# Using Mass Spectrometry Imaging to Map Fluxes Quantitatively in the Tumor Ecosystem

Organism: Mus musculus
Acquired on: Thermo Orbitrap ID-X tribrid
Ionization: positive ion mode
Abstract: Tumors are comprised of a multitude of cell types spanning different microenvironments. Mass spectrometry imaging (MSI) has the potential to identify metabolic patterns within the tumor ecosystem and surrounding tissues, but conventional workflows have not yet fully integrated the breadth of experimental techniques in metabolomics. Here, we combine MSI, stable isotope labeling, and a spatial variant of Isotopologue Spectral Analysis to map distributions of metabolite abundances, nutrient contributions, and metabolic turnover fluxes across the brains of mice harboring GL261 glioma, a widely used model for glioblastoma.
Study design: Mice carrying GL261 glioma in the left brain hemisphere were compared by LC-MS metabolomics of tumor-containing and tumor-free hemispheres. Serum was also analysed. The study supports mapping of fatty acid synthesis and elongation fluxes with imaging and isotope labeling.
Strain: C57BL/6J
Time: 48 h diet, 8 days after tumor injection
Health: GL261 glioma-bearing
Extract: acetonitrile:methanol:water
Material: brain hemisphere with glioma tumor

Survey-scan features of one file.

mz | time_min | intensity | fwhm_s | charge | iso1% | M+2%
543.005 | 11.06 | 3.9e3 | 10 | - | - | -
137.060 | 11.09 | 7.6e4 | 21 | 1 | 8 | -
91.054 | 11.09 | 2.2e4 | 31 | - | - | -
145.986 | 11.09 | 6.6e3 | 23 | - | - | -
132.102 | 11.09 | 5.4e3 | 16 | - | - | -
130.050 | 11.09 | 4.6e3 | 12 | - | - | -
222.029 | 11.09 | 3.5e3 | 98 | - | - | -
74.060 | 11.09 | 3.5e3 | 57 | - | - | -
203.183 | 11.09 | 3.1e3 | 47 | - | - | -
145.134 | 11.12 | 1.2e4 | 41 | - | - | -
88.076 | 11.12 | 6.8e3 | 25 | - | - | -
100.112 | 11.12 | 6.2e3 | 29 | - | - | -
162.009 | 11.12 | 5.5e3 | 25 | - | - | -
188.070 | 11.12 | 5.5e3 | 23 | - | - | -
113.107 | 11.12 | 5.4e3 | 18 | - | - | -
81.045 | 11.15 | 4.0e4 | 12 | - | - | -
79.041 | 11.15 | 1.6e4 | 16 | - | - | -
121.086 | 11.15 | 1.0e4 | 29 | - | - | -
152.069 | 11.15 | 6.9e3 | 29 | - | - | -
314.915 | 11.15 | 6.9e3 | 232 | - | - | -
128.071 | 11.15 | 4.0e3 | 18 | - | - | -
397.993 | 11.15 | 3.2e3 | 27 | - | - | -
84.044 | 11.15 | 3.0e3 | 31 | - | - | -
202.177 | 11.15 | 2.8e3 | 29 | - | - | -
198.149 | 11.15 | 2.8e3 | 69 | - | - | -
74.096 | 11.19 | 2.4e4 | 35 | - | - | -
236.934 | 11.19 | 8.2e3 | 51 | - | - | -
92.036 | 11.22 | 4.4e4 | 14 | - | - | -
122.095 | 11.22 | 1.8e4 | 24 | - | - | -
164.067 | 11.22 | 4.5e3 | 12 | - | - | -
79.042 | 11.25 | 5.0e4 | 43 | - | - | -
130.109 | 11.25 | 9.6e3 | 18 | - | - | -
111.055 | 11.25 | 3.8e3 | 12 | - | - | -
151.087 | 11.25 | 3.0e3 | 20 | - | - | -
131.118 | 11.28 | 6.8e3 | 8 | - | - | -
145.986 | 11.28 | 6.3e3 | 18 | - | - | -
72.081 | 11.28 | 5.4e3 | 14 | - | - | -
95.060 | 11.28 | 5.4e3 | 10 | - | - | -
118.065 | 11.28 | 4.0e3 | 20 | - | - | -
97.991 | 11.28 | 3.2e3 | 12 | - | - | -
139.123 | 11.32 | 8.3e3 | 29 | - | - | -
100.076 | 11.32 | 6.6e3 | 12 | - | - | -
116.070 | 11.32 | 6.3e3 | 10 | - | - | -
103.955 | 11.32 | 5.7e3 | 10 | - | - | -
104.107 | 11.32 | 5.4e3 | 14 | - | - | -
154.061 | 11.32 | 3.6e3 | 14 | - | - | -
146.980 | 11.35 | 8.3e4 | 61 | 1 | 5 | -
175.119 | 11.35 | 7.8e4 | 8 | 1 | 12 | -
81.045 | 11.35 | 4.9e4 | 35 | 1 | 4 | -
121.966 | 11.35 | 4.3e4 | 148 | - | - | -
190.107 | 11.35 | 9.1e3 | 29 | - | - | -
100.024 | 11.35 | 5.4e3 | 14 | - | - | -
150.055 | 11.35 | 5.2e3 | 20 | - | - | -
102.055 | 11.35 | 3.4e3 | 31 | - | - | -
80.045 | 11.35 | 3.4e3 | 43 | - | - | -
130.159 | 11.38 | 1.5e4 | 74 | - | - | -
115.087 | 11.38 | 1.4e4 | 35 | - | - | -
83.060 | 11.38 | 6.9e3 | 24 | - | - | -
162.009 | 11.38 | 6.0e3 | 18 | - | - | -
103.075 | 11.38 | 5.7e3 | 20 | - | - | -
97.076 | 11.38 | 2.9e3 | 53 | - | - | -
188.070 | 11.41 | 6.4e3 | 10 | - | - | -
72.081 | 11.41 | 4.8e3 | 8 | - | - | -
158.092 | 11.41 | 4.3e3 | 14 | - | - | -
98.060 | 11.41 | 3.3e3 | 26 | - | - | -
130.109 | 11.41 | 3.3e3 | 8 | - | - | -
136.062 | 11.45 | 2.5e4 | 226 | 1 | 7 | -
175.116 | 11.45 | 2.2e4 | 8 | - | - | -
116.071 | 11.45 | 8.8e3 | 10 | - | - | -
93.045 | 11.45 | 5.3e3 | 39 | - | - | -
90.055 | 11.45 | 2.9e3 | 39 | - | - | -
74.096 | 11.48 | 8.1e4 | 45 | - | - | -
270.148 | 11.48 | 8.5e3 | 180 | - | - | -
131.118 | 11.48 | 8.1e3 | 10 | - | - | -
145.985 | 11.48 | 7.0e3 | 8 | - | - | -
116.143 | 11.48 | 5.3e3 | 41 | - | - | -
110.071 | 11.48 | 4.9e3 | 35 | - | - | -
109.076 | 11.48 | 3.9e3 | 14 | - | - | -
200.128 | 11.48 | 3.3e3 | 22 | - | - | -
176.116 | 11.48 | 3.0e3 | 12 | - | - | -
138.091 | 11.51 | 2.1e4 | 70 | - | - | -
90.091 | 11.51 | 1.6e4 | 209 | - | - | -
177.975 | 11.51 | 9.3e3 | 12 | - | - | -
95.060 | 11.51 | 6.5e3 | 16 | - | - | -
103.075 | 11.51 | 5.4e3 | 24 | - | - | -
159.061 | 11.51 | 3.2e3 | 28 | - | - | -
130.097 | 11.51 | 3.0e3 | 18 | - | - | -
575.828 | 11.51 | 2.9e3 | 28 | - | - | -
214.927 | 11.55 | 6.0e3 | 12 | - | - | -
86.060 | 11.55 | 5.2e3 | 8 | - | - | -
191.091 | 11.55 | 4.8e3 | 18 | - | - | -
195.123 | 11.55 | 4.8e3 | 104 | - | - | -
189.135 | 11.55 | 3.4e3 | 14 | - | - | -
114.055 | 11.55 | 3.0e3 | 108 | - | - | -
160.075 | 11.58 | 6.3e3 | 14 | - | - | -
101.071 | 11.58 | 3.1e3 | 71 | - | - | -
460.837 | 11.58 | 2.9e3 | 10 | - | - | -
118.086 | 11.58 | 2.8e3 | 10 | - | - | -
178.975 | 11.61 | 1.3e4 | 14 | - | - | -
111.092 | 11.61 | 4.9e3 | 29 | - | - | -
164.067 | 11.61 | 4.8e3 | 29 | - | - | -
375.921 | 11.61 | 2.8e3 | 70 | - | - | -
122.096 | 11.64 | 8.0e4 | 16 | 1 | 8 | -
81.045 | 11.64 | 4.1e4 | 27 | - | - | -
121.086 | 11.64 | 9.7e3 | 14 | - | - | -
123.040 | 11.64 | 6.6e3 | 39 | - | - | -
132.102 | 11.64 | 6.1e3 | 43 | - | - | -
95.060 | 11.64 | 5.9e3 | 16 | - | - | -
145.985 | 11.64 | 5.5e3 | 8 | - | - | -
139.018 | 11.64 | 5.1e3 | 47 | - | - | -
115.123 | 11.64 | 3.2e3 | 55 | - | - | -
128.953 | 11.64 | 3.0e3 | 53 | - | - | -
141.051 | 11.68 | 8.2e3 | 37 | - | - | -
83.060 | 11.68 | 7.3e3 | 12 | - | - | -
103.956 | 11.68 | 6.8e3 | 33 | - | - | -
72.081 | 11.68 | 5.8e3 | 16 | - | - | -
86.060 | 11.68 | 5.4e3 | 18 | - | - | -
99.055 | 11.68 | 4.5e3 | 65 | - | - | -
614.807 | 11.68 | 3.9e3 | 41 | - | - | -
238.935 | 11.68 | 2.8e3 | 74 | - | - | -
93.040 | 11.71 | 5.7e3 | 43 | - | - | -
170.118 | 11.71 | 5.0e3 | 113 | - | - | -
97.991 | 11.71 | 3.9e3 | 28 | - | - | -
146.980 | 11.78 | 6.9e4 | 35 | - | - | -
212.092 | 11.78 | 4.8e4 | 29 | - | - | -
145.134 | 11.78 | 1.2e4 | 24 | - | - | -
80.049 | 11.78 | 1.1e4 | 18 | - | - | -
114.091 | 11.78 | 9.0e3 | 20 | - | - | -
113.107 | 11.78 | 4.5e3 | 8 | - | - | -
126.055 | 11.78 | 3.6e3 | 14 | - | - | -
131.081 | 11.78 | 2.9e3 | 31 | - | - | -
214.927 | 11.81 | 5.0e3 | 10 | - | - | -
116.002 | 11.81 | 4.5e3 | 43 | - | - | -
151.061 | 11.81 | 3.6e3 | 208 | - | - | -
100.112 | 11.81 | 3.2e3 | 23 | - | - | -
104.037 | 11.84 | 7.5e3 | 18 | - | - | -
123.080 | 11.84 | 4.3e3 | 20 | - | - | -
138.091 | 11.87 | 1.9e4 | 20 | - | - | -
177.975 | 11.87 | 1.1e4 | 25 | - | - | -
152.071 | 11.87 | 8.3e3 | 16 | - | - | -
158.154 | 11.87 | 8.2e3 | 55 | - | - | -
131.118 | 11.87 | 7.5e3 | 41 | - | - | -
139.123 | 11.87 | 7.5e3 | 27 | - | - | -
113.107 | 11.87 | 5.1e3 | 20 | - | - | -
164.007 | 11.87 | 4.4e3 | 45 | - | - | -
102.055 | 11.87 | 3.5e3 | 27 | - | - | -
572.850 | 11.91 | 6.0e3 | 203 | - | - | -
132.077 | 11.91 | 4.2e3 | 16 | - | - | -
159.061 | 11.91 | 4.1e3 | 20 | - | - | -
253.965 | 11.94 | 1.2e4 | 224 | - | - | -
173.477 | 11.94 | 1.1e4 | 20 | - | - | -
112.051 | 11.94 | 1.1e4 | 57 | - | - | -
87.044 | 11.94 | 9.7e3 | 49 | - | - | -
157.028 | 11.94 | 6.3e3 | 49 | - | - | -
184.073 | 11.94 | 5.1e3 | 45 | - | - | -
173.081 | 11.94 | 4.8e3 | 45 | - | - | -
161.079 | 11.94 | 4.6e3 | 39 | - | - | -
105.055 | 11.94 | 4.1e3 | 72 | - | - | -
365.207 | 11.94 | 3.0e3 | 49 | - | - | -
190.107 | 11.97 | 9.7e3 | 35 | - | - | -
236.934 | 11.97 | 5.8e3 | 18 | - | - | -
100.024 | 11.97 | 5.2e3 | 41 | - | - | -
93.045 | 11.97 | 4.4e3 | 27 | - | - | -
118.065 | 11.97 | 3.3e3 | 37 | - | - | -
178.975 | 12.00 | 1.2e4 | 12 | - | - | -
145.134 | 12.04 | 1.3e4 | 21 | - | - | -
100.076 | 12.04 | 8.4e3 | 14 | - | - | -
105.045 | 12.04 | 8.0e3 | 10 | - | - | -
88.076 | 12.04 | 6.1e3 | 14 | - | - | -
772.773 | 12.04 | 6.0e3 | 37 | - | - | -
103.075 | 12.04 | 5.9e3 | 18 | - | - | -
172.116 | 12.04 | 4.0e3 | 82 | - | - | -
374.894 | 12.04 | 3.7e3 | 78 | - | - | -
152.057 | 12.04 | 3.4e3 | 66 | - | - | -
122.096 | 12.07 | 7.7e4 | 23 | 1 | 7 | -
80.049 | 12.07 | 1.2e4 | 8 | - | - | -
89.060 | 12.07 | 5.7e3 | 10 | - | - | -
214.927 | 12.07 | 5.5e3 | 29 | - | - | -
163.133 | 12.07 | 4.7e3 | 80 | - | - | -
794.755 | 12.07 | 2.8e3 | 43 | - | - | -
160.076 | 12.10 | 3.6e4 | 39 | - | - | -
162.009 | 12.10 | 7.5e3 | 20 | - | - | -
634.794 | 12.10 | 7.3e3 | 197 | - | - | -
83.060 | 12.10 | 7.0e3 | 25 | - | - | -
132.102 | 12.10 | 5.6e3 | 8 | - | - | -
177.102 | 12.10 | 4.2e3 | 37 | - | - | -
125.071 | 12.10 | 4.2e3 | 43 | - | - | -
154.086 | 12.10 | 4.1e3 | 12 | - | - | -
313.108 | 12.10 | 3.5e3 | 29 | - | - | -
158.154 | 12.13 | 7.8e3 | 41 | - | - | -
191.091 | 12.13 | 7.2e3 | 29 | - | - | -
95.060 | 12.13 | 4.8e3 | 25 | - | - | -
195.123 | 12.13 | 4.3e3 | 14 | - | - | -
84.044 | 12.13 | 3.8e3 | 57 | - | - | -
151.096 | 12.13 | 3.6e3 | 59 | - | - | -
110.060 | 12.13 | 2.9e3 | 8 | - | - | -
236.934 | 12.17 | 6.5e3 | 14 | - | - | -
105.954 | 12.17 | 3.8e3 | 125 | - | - | -
86.096 | 12.17 | 3.7e3 | 14 | - | - | -
120.065 | 12.17 | 2.9e3 | 133 | - | - | -
